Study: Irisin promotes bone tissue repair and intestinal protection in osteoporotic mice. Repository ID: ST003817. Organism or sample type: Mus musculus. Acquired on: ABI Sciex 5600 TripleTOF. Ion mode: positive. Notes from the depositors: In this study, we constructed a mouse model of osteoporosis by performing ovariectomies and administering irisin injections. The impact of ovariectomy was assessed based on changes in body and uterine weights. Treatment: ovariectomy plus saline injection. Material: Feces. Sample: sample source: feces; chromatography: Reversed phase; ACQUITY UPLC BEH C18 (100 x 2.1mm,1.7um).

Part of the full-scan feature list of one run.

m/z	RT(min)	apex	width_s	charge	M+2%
235.6585	2.15	3.3e6	6	2	-
346.2234	2.15	2.2e6	8	-	-
158.0815	2.15	1.9e6	14	-	-
251.6660	2.15	1.3e6	6	-	-
236.6788	2.15	8.2e5	9	-	-
417.1993	2.15	7.7e5	6	-	-
368.2651	2.15	7.5e5	4	-	-
230.1029	2.15	6.9e5	13	-	-
168.0659	2.16	3.9e6	6	-	-
254.1030	2.16	2.0e6	8	-	-
105.0703	2.16	1.7e6	7	-	-
122.0967	2.16	1.2e6	6	-	-
184.6186	2.16	8.7e5	5	-	-
259.1445	2.16	7.2e5	5	-	-
253.1189	2.18	4.0e6	6	-	-
298.0976	2.18	3.5e6	4	-	-
224.1287	2.18	1.4e6	23	-	-
288.1924	2.18	1.4e6	5	-	-
142.0339	2.18	1.3e6	6	-	-
246.0801	2.18	1.2e6	5	-	-
195.1608	2.18	1.0e6	5	-	-
343.1883	2.18	9.3e5	5	-	-
210.6342	2.18	8.4e5	5	-	-
215.6554	2.18	7.0e5	13	-	-
367.1509	2.19	5.1e6	6	1	-
256.1761	2.19	1.5e6	16	-	-
130.5259	2.19	1.3e6	7	-	-
245.1502	2.19	9.6e5	8	-	-
280.1300	2.19	8.8e5	6	-	-
235.1081	2.19	7.2e5	6	-	-
261.1315	2.20	3.9e6	15	-	-
312.1449	2.20	3.4e6	7	1	-
295.1660	2.20	2.7e6	14	-	-
237.1603	2.20	2.2e6	6	-	-
277.1903	2.20	2.0e6	4	-	-
289.1552	2.20	1.3e6	6	-	-
332.1824	2.20	1.2e6	8	-	-
197.0925	2.20	9.6e5	10	-	-
284.2075	2.20	8.3e5	18	-	-
235.1859	2.20	7.5e5	4	-	-
218.1393	2.21	2.9e6	7	-	-
152.0709	2.21	1.9e6	7	-	-
360.2026	2.21	1.9e6	4	-	-
183.1132	2.21	1.6e6	8	-	-
275.1108	2.21	1.5e6	6	-	-
142.0865	2.21	9.3e5	29	-	-
99.0141	2.21	9.0e5	6	-	-
244.1548	2.21	8.8e5	4	-	-
256.8510	2.21	8.0e5	6	-	-
253.1286	2.21	7.3e5	7	-	-
229.6585	2.21	6.9e5	6	-	-
223.1082	2.22	7.2e6	5	1	-
99.5315	2.22	3.5e6	177	-	-
296.1613	2.22	3.1e6	4	-	-
146.1178	2.22	2.9e6	6	-	-
334.1980	2.22	1.7e6	4	-	-
294.1344	2.22	1.4e6	8	-	-
304.1875	2.22	1.2e6	9	-	-
223.1446	2.22	1.1e6	8	-	-
279.2073	2.22	9.4e5	5	-	-
177.1390	2.22	7.5e5	9	-	-
211.0605	2.22	7.1e5	4	-	-
206.0453	2.23	5.9e6	5	1	-
386.2294	2.23	2.7e6	6	1	-
240.1236	2.23	2.6e6	6	-	-
148.0976	2.23	1.0e6	4	-	-
237.1239	2.26	5.1e6	5	1	-
146.0603	2.26	3.0e6	9	-	-
175.0870	2.26	2.7e6	5	-	-
267.1346	2.26	2.4e6	6	-	-
305.1714	2.26	1.8e6	4	-	-
159.0920	2.26	1.6e6	4	-	-
361.1974	2.26	1.3e6	10	-	-
97.0652	2.26	1.2e6	309	-	-
132.0810	2.26	9.3e5	4	-	-
130.0653	2.26	7.3e5	10	-	-
289.2128	2.26	7.3e5	5	-	-
235.1446	2.26	7.0e5	14	-	-
281.1502	2.27	1.9e6	5	-	-
585.3761	2.27	1.6e6	4	-	-
236.0559	2.27	1.5e6	4	-	-
363.2134	2.27	1.4e6	11	-	-
241.1189	2.27	1.3e6	13	-	-
337.1399	2.27	1.2e6	10	-	-
314.2081	2.27	1.1e6	13	-	-
183.1020	2.27	1.0e6	16	-	-
264.1601	2.27	7.9e5	6	-	-
391.2444	2.27	7.1e5	4	-	-
374.2293	2.27	7.0e5	6	-	-
137.0092	2.28	6.2e6	5	-	-
138.0552	2.28	5.2e6	6	-	-
90.9677	2.28	3.3e6	6	-	-
200.0477	2.28	2.1e6	5	-	-
115.0757	2.28	1.9e6	16	-	-
324.1562	2.28	1.5e6	6	-	-
281.1139	2.28	1.5e6	7	-	-
108.9781	2.28	1.4e6	5	-	-
228.1349	2.28	1.4e6	9	-	-
337.1628	2.28	1.1e6	4	-	-
143.0397	2.29	1.3e6	156	-	-
251.1033	2.29	1.3e6	6	-	-
238.1080	2.29	1.0e6	6	-	-
249.1239	2.29	1.0e6	10	-	-
281.1866	2.29	9.1e5	8	-	-
165.1390	2.29	8.9e5	6	-	-
382.2458	2.29	7.6e5	6	-	-
322.2133	2.31	1.9e6	7	-	-
346.2344	2.31	7.5e5	6	-	-
319.1523	2.32	3.4e6	5	-	-
245.1614	2.32	1.7e6	8	-	-
178.1343	2.32	1.0e6	5	-	-
271.1785	2.32	9.9e5	4	-	-
263.1035	2.32	9.1e5	9	-	-
283.1760	2.33	7.0e6	9	1	17
300.2024	2.33	6.2e6	9	1	-
305.1578	2.33	5.8e6	9	1	-
316.2128	2.33	4.9e6	4	1	-
341.1002	2.33	1.5e6	5	-	-
328.2337	2.33	1.1e6	9	-	-
253.6586	2.33	8.8e5	4	-	-
344.1825	2.33	7.9e5	18	-	-
161.0649	2.33	7.4e5	11	-	-
290.1900	2.34	1.3e6	5	3	-
99.0142	2.34	8.2e5	12	-	-
127.0393	2.35	4.0e6	10	-	-
402.2136	2.35	3.2e6	4	1	-
311.6824	2.35	2.1e6	4	-	-
267.6742	2.35	9.7e5	4	2	-
179.1546	2.35	9.0e5	13	-	-
317.1712	2.35	7.5e5	6	-	-
225.1239	2.37	4.4e6	6	1	-
156.1022	2.37	2.8e6	8	-	-
300.1929	2.37	2.0e6	10	-	-
319.1375	2.37	1.9e6	7	-	-
286.1770	2.37	1.8e6	10	-	-
323.1611	2.37	1.8e6	9	-	-
207.1020	2.37	1.7e6	5	-	-
273.1605	2.37	1.5e6	4	-	-
277.1189	2.37	1.4e6	19	-	-
172.0971	2.37	1.1e6	17	-	-
314.1816	2.37	1.1e6	7	-	-
224.0923	2.37	9.9e5	6	-	-
297.1552	2.37	9.2e5	7	-	-
328.1875	2.37	8.9e5	9	-	-
301.1765	2.37	8.6e5	9	-	-
227.1507	2.37	7.6e5	7	-	-
158.1179	2.37	6.9e5	8	-	-
316.2238	2.38	2.3e6	5	-	-
197.1289	2.38	1.1e6	8	-	-
183.1131	2.39	1.3e6	12	-	-
145.0354	2.40	3.0e6	173	-	-
271.1732	2.40	2.1e6	4	2	-
322.1769	2.40	1.9e6	5	-	-
210.1130	2.40	1.5e6	8	-	-
285.1088	2.40	1.5e6	4	-	-
295.1162	2.40	1.2e6	5	-	-
427.2085	2.40	1.2e6	6	-	-
541.3393	2.40	9.6e5	4	-	-
285.1927	2.40	7.9e5	4	-	-
265.0825	2.40	7.3e5	5	-	-
435.2592	2.40	6.9e5	4	-	-
181.0974	2.41	1.3e6	6	-	-
333.1165	2.41	1.2e6	9	-	-
292.1299	2.41	9.7e5	5	-	-
160.0971	2.41	9.3e5	6	-	-
184.0971	2.41	8.0e5	14	-	-
351.1558	2.41	6.9e5	9	-	-
165.0550	2.43	4.3e6	5	-	-
262.1655	2.43	3.4e6	4	-	-
183.0656	2.43	2.8e6	5	-	-
295.1295	2.43	2.5e6	5	-	-
176.0421	2.43	2.1e6	6	-	-
161.1076	2.44	3.7e6	5	-	-
310.1478	2.44	2.6e6	6	1	-
180.1022	2.44	1.6e6	7	-	-
192.0693	2.44	1.3e6	5	-	-
196.0972	2.44	1.2e6	17	-	-
269.1139	2.44	1.1e6	7	-	-
398.1928	2.44	8.4e5	6	-	-
254.1142	2.44	7.0e5	5	-	-
251.1759	2.45	7.7e5	8	-	-
283.0752	2.45	7.0e5	5	-	-
327.2018	2.46	3.4e6	7	1	-
237.1602	2.46	1.4e6	15	-	-
261.1240	2.46	9.8e5	10	-	-
306.1916	2.46	9.7e5	5	-	-
293.1501	2.46	8.4e5	9	-	-
276.1811	2.46	7.0e5	5	-	-
349.1839	2.47	4.6e6	8	1	-
307.1769	2.47	1.9e6	6	-	-
313.1048	2.47	1.9e6	4	-	-
306.1455	2.47	9.5e5	4	-	-
276.1348	2.47	9.0e5	5	-	-
325.1765	2.47	8.7e5	9	-	-
276.1448	2.47	8.5e5	12	-	-
372.2599	2.47	7.5e5	9	-	-
417.2355	2.49	1.1e6	7	-	-
377.2290	2.49	1.1e6	11	-	-
167.0817	2.49	1.0e6	7	-	-
345.2141	2.49	9.3e5	11	-	-
